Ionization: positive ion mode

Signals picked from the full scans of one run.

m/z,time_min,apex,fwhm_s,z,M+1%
147.930,11.54,9.3e1,19,-,-
177.051,11.55,6.8e1,12,-,-
101.505,11.56,1.1e2,530,-,-
154.963,11.56,4.8e1,7,-,-
701.297,11.58,3.6e1,8,-,-
633.405,11.58,3.4e1,11,-,-
583.399,11.59,4.8e1,6,-,-
489.250,11.59,3.2e1,6,-,-
149.021,11.60,5.8e1,31,-,-
478.293,11.61,3.5e1,5,-,-
139.985,11.62,8.5e1,20,-,-
649.402,11.62,3.3e1,9,1,39
113.963,11.63,3.2e1,19,-,-
583.407,11.64,5.1e1,7,-,-
520.333,11.64,4.2e1,6,-,-
615.394,11.64,3.0e1,8,-,-
114.956,11.66,3.5e1,18,-,-
633.396,11.66,3.0e1,8,-,-
145.953,11.67,9.2e1,163,-,-
489.260,11.67,3.7e1,4,-,-
489.246,11.68,3.1e1,6,-,-
133.929,11.73,3.0e1,53,-,-
125.966,11.75,3.1e1,7,-,-
100.955,11.75,3.8e1,6,-,-
701.304,11.77,3.5e1,3,-,-
102.505,11.79,3.1e1,116,-,-
599.406,11.80,5.7e1,25,-,-
142.987,11.80,4.7e1,20,-,-
583.401,11.81,5.5e1,17,-,-
245.875,11.82,5.6e1,14,-,-
397.373,11.85,7.7e1,39,-,-
140.949,11.86,5.1e1,7,-,-
701.304,11.86,3.0e1,6,-,-
599.396,11.87,5.4e1,8,-,-
141.956,11.87,3.1e1,5,-,-
497.337,11.87,3.0e1,7,-,-
137.962,11.89,3.7e1,47,-,-
427.197,11.89,3.3e1,3,-,-
178.984,11.89,3.0e1,5,-,-
101.007,11.90,8.9e1,468,-,-
398.382,11.91,3.4e1,3,-,-
114.956,11.91,3.3e1,16,-,-
100.955,11.92,3.2e1,5,-,-
147.931,11.92,9.4e1,27,-,-
186.977,11.92,7.6e1,60,1,9
177.052,11.93,6.2e1,4,-,-
141.982,11.96,4.1e1,10,-,-
139.986,11.98,8.5e1,98,-,-
397.370,11.99,7.6e1,6,-,-
223.984,11.99,3.6e1,11,-,-
140.992,12.00,8.3e1,16,-,-
674.283,12.00,3.9e1,5,-,-
672.259,12.01,3.5e1,3,-,-
689.264,12.02,7.9e1,4,-,-
454.276,12.03,3.1e1,3,-,-
100.958,12.03,3.7e1,4,-,-
657.268,12.03,3.5e1,7,-,-
496.324,12.04,5.8e1,3,-,-
705.267,12.06,5.1e1,6,-,-
599.397,12.08,3.4e1,6,-,-
100.953,12.08,3.3e1,3,-,-
114.956,12.08,3.0e1,13,-,-
454.287,12.08,3.5e1,5,-,-
141.980,12.09,3.4e1,4,-,-
706.256,12.09,3.2e1,4,-,-
391.275,12.09,3.1e1,4,-,-
427.202,12.09,3.0e1,10,-,-
687.256,12.10,5.9e1,5,-,-
147.931,12.13,1.1e2,76,-,-
140.950,12.13,4.6e1,19,-,-
687.250,12.13,7.7e1,22,-,-
719.230,12.13,6.5e1,6,-,-
641.253,12.13,6.2e1,4,-,-
642.238,12.13,4.8e1,8,-,-
739.200,12.13,4.5e1,4,-,-
409.265,12.13,4.2e1,6,-,-
454.282,12.13,3.8e1,8,-,-
113.012,12.13,3.3e1,7,-,-
678.231,12.13,3.0e1,7,-,-
707.212,12.14,1.2e2,3,1,60
703.242,12.14,7.7e1,11,-,-
701.244,12.14,4.9e1,5,-,-
654.247,12.14,3.8e1,10,-,-
737.238,12.14,3.2e1,7,-,-
721.219,12.15,1.2e2,10,-,-
690.239,12.15,1.0e2,3,-,-
705.257,12.15,9.3e1,18,-,-
669.242,12.15,7.2e1,10,-,-
719.241,12.15,4.9e1,5,-,-
599.407,12.15,3.6e1,8,-,-
144.979,12.15,3.4e1,5,-,-
685.240,12.16,4.6e1,8,-,-
691.216,12.17,1.1e2,5,1,50
709.213,12.17,5.7e1,4,-,-
653.248,12.17,5.1e1,31,-,-
409.261,12.17,5.0e1,6,-,-
693.232,12.17,4.1e1,6,-,-
383.255,12.17,4.0e1,7,-,-
284.905,12.17,3.7e1,17,-,-
686.240,12.17,3.7e1,6,-,-
489.325,12.17,3.1e1,3,-,-
140.994,12.18,7.9e1,8,-,-
717.231,12.18,4.7e1,4,-,-
735.240,12.18,3.3e1,6,-,-
522.242,12.18,3.2e1,12,-,-
583.402,12.18,3.0e1,7,-,-
677.221,12.19,6.3e1,7,-,-
641.261,12.19,5.9e1,7,-,-
391.269,12.19,3.1e1,8,-,-
102.127,12.19,3.2e1,16,-,-
142.986,12.20,4.6e1,11,-,-
137.963,12.21,3.1e1,5,-,-
722.216,12.22,5.5e1,6,-,-
725.211,12.22,3.9e1,7,-,-
709.227,12.23,5.0e1,3,-,-
397.375,12.24,6.9e1,3,-,-
706.260,12.24,5.6e1,8,-,-
141.981,12.24,4.5e1,18,-,-
408.260,12.24,3.5e1,4,-,-
688.254,12.24,3.5e1,5,-,-
454.291,12.24,3.2e1,3,-,-
140.993,12.24,7.8e1,7,-,-
661.233,12.24,3.6e1,7,-,-
691.223,12.25,9.9e1,13,-,-
685.230,12.26,4.4e1,4,-,-
677.222,12.28,6.0e1,11,-,-
615.396,12.29,4.1e1,9,-,-
688.245,12.30,4.6e1,5,-,-
383.249,12.30,3.2e1,4,-,-
686.264,12.30,3.0e1,5,-,-
496.329,12.30,6.3e1,17,-,-
693.224,12.30,3.7e1,9,-,-
685.244,12.31,4.6e1,8,-,-
223.982,12.32,3.6e1,15,-,-
409.259,12.35,5.3e1,8,-,-
717.244,12.35,3.2e1,5,-,-
721.215,12.35,8.9e1,6,-,-
279.152,12.35,8.8e1,15,1,28
276.046,12.35,8.6e1,28,-,-
205.081,12.35,5.9e1,14,-,-
709.218,12.35,5.1e1,7,-,-
707.231,12.36,9.0e1,7,-,-
397.375,12.36,5.7e1,14,-,-
701.235,12.37,4.6e1,6,-,-
441.196,12.37,3.3e1,22,-,-
686.241,12.37,3.3e1,7,-,-
655.261,12.38,1.2e2,36,-,-
219.986,12.38,5.9e1,13,-,-
142.988,12.38,4.0e1,8,-,-
654.257,12.39,3.8e1,10,-,-
721.230,12.40,9.7e1,11,-,-
140.993,12.40,8.6e1,5,-,-
688.254,12.40,4.4e1,14,-,-
381.077,12.40,4.3e1,15,-,-
717.231,12.40,3.5e1,7,-,-
391.269,12.40,3.2e1,8,-,-
724.241,12.40,3.1e1,4,-,-
705.257,12.41,9.6e1,9,1,42
100.956,12.41,3.7e1,12,-,-
703.248,12.41,6.5e1,11,-,-
671.257,12.42,1.1e2,36,-,-
719.240,12.42,4.8e1,7,-,-
285.164,12.42,4.2e1,4,-,-
672.262,12.43,8.4e1,16,-,-
140.952,12.43,6.2e1,6,-,-
704.236,12.43,3.2e1,7,-,-
284.908,12.44,3.6e1,5,-,-
383.245,12.45,3.4e1,7,-,-
133.974,12.46,4.2e1,15,-,-
615.396,12.46,4.0e1,5,-,-
654.246,12.46,3.3e1,5,-,-
686.249,12.47,3.0e1,4,-,-
656.268,12.48,9.2e1,51,-,-
186.978,12.48,6.5e1,46,-,-
100.010,12.50,1.3e2,537,-,-
687.244,12.50,7.9e1,5,-,-
676.222,12.51,9.9e1,15,1,52
691.220,12.51,9.2e1,6,-,-
101.964,12.51,6.2e1,72,-,-
723.219,12.51,5.6e1,7,-,-
691.211,12.52,8.5e1,9,1,65
685.246,12.52,3.7e1,7,-,-
383.242,12.52,3.4e1,3,-,-
641.269,12.52,9.3e1,17,-,-
654.259,12.52,3.7e1,5,-,-
140.950,12.53,4.1e1,8,-,-
706.261,12.53,4.1e1,4,-,-
724.220,12.53,3.0e1,3,-,-
721.220,12.54,9.7e1,9,1,54
142.985,12.54,3.3e1,6,-,-
137.963,12.54,3.2e1,32,-,-
243.879,12.55,1.2e2,91,-,-
144.979,12.55,3.5e1,12,-,-
284.908,12.56,3.8e1,3,-,-
670.252,12.56,3.7e1,29,-,-
150.026,12.56,3.1e1,13,-,-
285.160,12.57,4.3e1,15,-,-
701.232,12.57,3.9e1,9,-,-
100.959,12.57,3.2e1,9,-,-
279.154,12.58,8.6e1,13,-,-
205.080,12.58,4.9e1,20,-,-
113.014,12.58,3.6e1,9,-,-
223.986,12.59,3.5e1,6,-,-
140.992,12.61,8.3e1,6,-,-
705.263,12.62,5.3e1,11,-,-
137.965,12.62,3.0e1,4,-,-
177.050,12.63,7.2e1,63,-,-
245.875,12.63,6.3e1,49,-,-
219.985,12.63,4.7e1,15,-,-
142.988,12.63,3.4e1,7,-,-
407.250,12.65,4.8e1,18,-,-
279.150,12.66,8.3e1,13,-,-
278.043,12.66,4.0e1,7,-,-
479.192,12.66,3.7e1,10,-,-
478.195,12.66,3.6e1,15,-,-
223.981,12.66,3.6e1,18,-,-
707.283,12.67,3.3e1,4,-,-
384.153,12.67,3.0e1,8,-,-
381.078,12.68,4.4e1,10,-,-
547.347,12.68,3.8e1,8,-,-
469.269,12.68,5.3e1,10,-,-
529.341,12.69,1.1e2,16,-,-
383.157,12.70,5.5e1,25,2,44
658.277,12.70,4.1e1,2,-,-
140.990,12.71,8.6e1,6,-,-
276.048,12.71,7.9e1,7,-,-
687.265,12.71,4.5e1,10,1,48
391.270,12.71,4.0e1,6,-,-
284.904,12.72,3.6e1,4,-,-
205.084,12.73,5.0e1,8,-,-
731.379,12.73,3.1e1,10,-,-
138.977,12.75,1.3e2,540,-,-
672.264,12.75,4.6e1,6,-,-
133.973,12.75,3.6e1,7,-,-
285.169,12.75,3.3e1,6,-,-
114.955,12.75,3.0e1,18,-,-
674.274,12.76,4.3e1,13,-,-
597.399,12.78,3.1e1,5,-,-
243.879,12.79,1.2e2,13,1,18
140.993,12.79,7.5e1,6,-,-
613.387,12.80,3.4e1,3,1,59
138.978,12.81,1.1e2,5,-,-
142.986,12.81,4.1e1,13,-,-
244.878,12.81,3.1e1,6,-,-
408.256,12.83,1.0e2,26,-,-
705.266,12.83,4.7e1,5,-,-
223.982,12.83,3.4e1,15,-,-
637.245,12.84,4.3e1,7,-,-
478.198,12.84,3.6e1,7,-,-
687.270,12.85,3.8e1,4,-,-
635.420,12.85,3.5e1,4,-,-
557.375,12.86,3.3e1,8,-,-
690.279,12.86,3.1e1,9,-,-
243.877,12.87,1.3e2,6,-,-
407.246,12.87,5.5e1,13,-,-
672.268,12.87,4.3e1,9,-,-
617.407,12.87,3.9e1,12,-,-
140.948,12.87,3.2e1,5,-,-
547.361,12.88,3.5e1,9,-,-
284.905,12.89,4.3e1,10,-,-
621.262,12.89,3.7e1,11,-,-
529.352,12.90,8.5e1,4,1,39
616.403,12.90,4.1e1,13,-,-
595.378,12.91,3.8e1,9,-,-
674.271,12.91,3.1e1,6,-,-
141.981,12.92,3.6e1,24,-,-
590.418,12.94,5.0e1,11,-,-
100.956,12.94,3.0e1,11,-,-
245.876,12.95,6.2e1,8,-,-
637.257,12.95,4.1e1,13,-,-
615.393,12.96,4.5e1,13,-,-
599.411,12.96,3.8e1,4,-,-
687.259,12.96,3.1e1,10,-,-
391.267,12.96,3.8e1,8,-,-
529.343,12.97,1.0e2,5,-,-
634.421,12.97,5.1e1,19,-,-
384.156,12.97,3.0e1,14,-,-
381.228,12.98,3.1e1,5,-,-
409.261,12.99,1.3e2,15,1,31
658.274,12.99,5.7e1,4,-,-
507.324,12.99,5.4e1,11,-,-
469.269,12.99,4.8e1,14,-,-
407.243,13.01,4.5e1,6,-,-
407.248,13.01,3.7e1,10,-,-
633.406,13.01,3.5e1,7,-,-
223.988,13.02,3.3e1,4,-,-
142.987,13.03,3.4e1,5,-,-
672.273,13.04,3.7e1,12,-,-
705.270,13.04,3.4e1,6,-,-
633.399,13.04,3.1e1,4,-,-
502.360,13.05,3.6e1,9,-,-
671.262,13.06,4.5e1,5,-,-
186.975,13.07,5.4e1,5,-,-
140.948,13.07,3.2e1,8,-,-
691.273,13.07,3.1e1,10,-,-
111.518,13.07,7.6e1,9,-,-
112.514,13.07,6.5e1,3,-,-
599.405,13.07,3.7e1,4,-,-
141.981,13.08,4.0e1,4,-,-
458.342,13.08,3.3e1,5,-,-
507.313,13.09,5.3e1,4,-,-
631.397,13.10,3.5e1,10,-,-
615.401,13.11,5.4e1,5,-,-
597.397,13.11,5.2e1,17,-,-
637.247,13.11,4.5e1,4,-,-
547.359,13.11,4.2e1,7,-,-
432.194,13.13,3.8e1,22,-,-
707.273,13.13,3.7e1,13,-,-
425.194,13.13,3.2e1,9,-,-
629.431,13.15,3.8e1,8,-,-
245.877,13.16,6.7e1,4,-,-
133.971,13.16,3.7e1,13,-,-
140.988,13.17,9.2e1,5,-,-
546.382,13.17,4.8e1,17,-,-
847.478,13.17,3.1e1,4,-,-
590.410,13.18,4.2e1,14,-,-
142.987,13.19,4.7e1,6,-,-
507.319,13.20,5.3e1,10,-,-
114.956,13.21,3.2e1,12,-,-
546.391,13.22,4.5e1,4,-,-
615.399,13.23,4.1e1,7,-,-
637.255,13.23,1.2e2,22,-,-
284.905,13.23,4.6e1,35,-,-
223.982,13.23,4.5e1,10,-,-
621.263,13.24,1.0e2,8,-,-
100.958,13.24,3.3e1,8,-,-
392.263,13.25,9.1e1,21,-,-
393.267,13.25,5.5e1,22,-,-
642.280,13.25,4.0e1,12,-,-
633.405,13.25,3.1e1,10,-,-
691.264,13.25,3.1e1,5,1,59
637.250,13.26,1.1e2,7,-,-
140.993,13.26,7.2e1,8,-,-
654.263,13.26,4.8e1,6,-,-
669.268,13.26,3.6e1,7,-,-
391.269,13.26,3.4e1,10,-,-
441.211,13.26,3.3e1,5,2,58
154.963,13.26,3.2e1,13,-,-
621.258,13.28,1.1e2,24,1,60
245.877,13.28,6.9e1,6,-,-
623.275,13.28,6.3e1,16,-,-
112.513,13.28,4.8e1,7,-,-
113.013,13.28,4.8e1,6,-,-
463.291,13.28,4.6e1,23,-,-
142.988,13.28,3.8e1,5,-,-
629.422,13.28,4.3e1,24,-,-
675.275,13.30,4.8e1,9,-,-
707.265,13.31,3.3e1,9,-,-
182.958,13.32,1.1e2,192,-,-
753.267,13.32,5.4e1,17,-,-
688.267,13.32,4.7e1,5,-,-
641.280,13.33,8.4e1,36,-,-
691.283,13.33,3.9e1,4,-,-
381.228,13.34,3.4e1,10,-,-
317.200,13.35,3.3e1,5,-,-
690.271,13.36,6.4e1,12,-,-
597.392,13.37,3.9e1,15,1,60
723.281,13.39,3.2e1,11,1,58
653.263,13.39,5.2e1,10,-,-
529.356,13.40,3.6e1,6,-,-
654.261,13.41,4.7e1,7,-,-
856.531,13.41,4.1e1,6,-,-
669.269,13.41,3.8e1,8,-,-
623.266,13.41,3.3e1,7,-,-
705.273,13.42,6.7e1,31,-,-
449.204,13.43,6.0e1,10,-,-
672.267,13.44,7.6e1,8,-,-
690.272,13.44,6.2e1,13,1,58
448.707,13.44,4.6e1,18,-,-
659.287,13.45,5.0e1,7,-,-
645.429,13.45,4.9e1,7,-,-
635.413,13.45,3.8e1,11,-,-
102.126,13.45,3.3e1,19,-,-
354.264,13.45,3.1e1,6,-,-
627.419,13.45,7.9e1,22,-,-
595.384,13.45,4.8e1,12,-,-
381.236,13.45,4.6e1,13,-,-
732.542,13.45,3.5e1,15,-,-
142.985,13.45,3.2e1,8,-,-
685.274,13.46,3.0e1,3,-,-
140.986,13.47,1.0e2,7,-,-
705.262,13.48,6.6e1,5,-,-
139.985,13.48,6.5e1,43,-,-
471.198,13.48,6.2e1,20,2,55
542.383,13.48,4.5e1,18,-,-
244.878,13.48,3.1e1,5,-,-
687.275,13.49,8.7e1,27,-,-
649.408,13.49,4.4e1,12,-,-
753.260,13.49,4.1e1,7,-,-
470.199,13.50,1.1e2,20,-,-
687.261,13.50,8.6e1,19,-,-
622.266,13.50,6.2e1,11,-,-
861.486,13.50,5.2e1,7,-,-
573.386,13.50,4.1e1,12,-,-
113.014,13.50,3.3e1,6,-,-
425.206,13.50,3.1e1,9,-,-
671.261,13.50,1.3e2,29,-,-
686.270,13.50,3.9e1,8,-,-
662.430,13.51,3.2e1,6,-,-
315.190,13.51,3.1e1,9,-,-
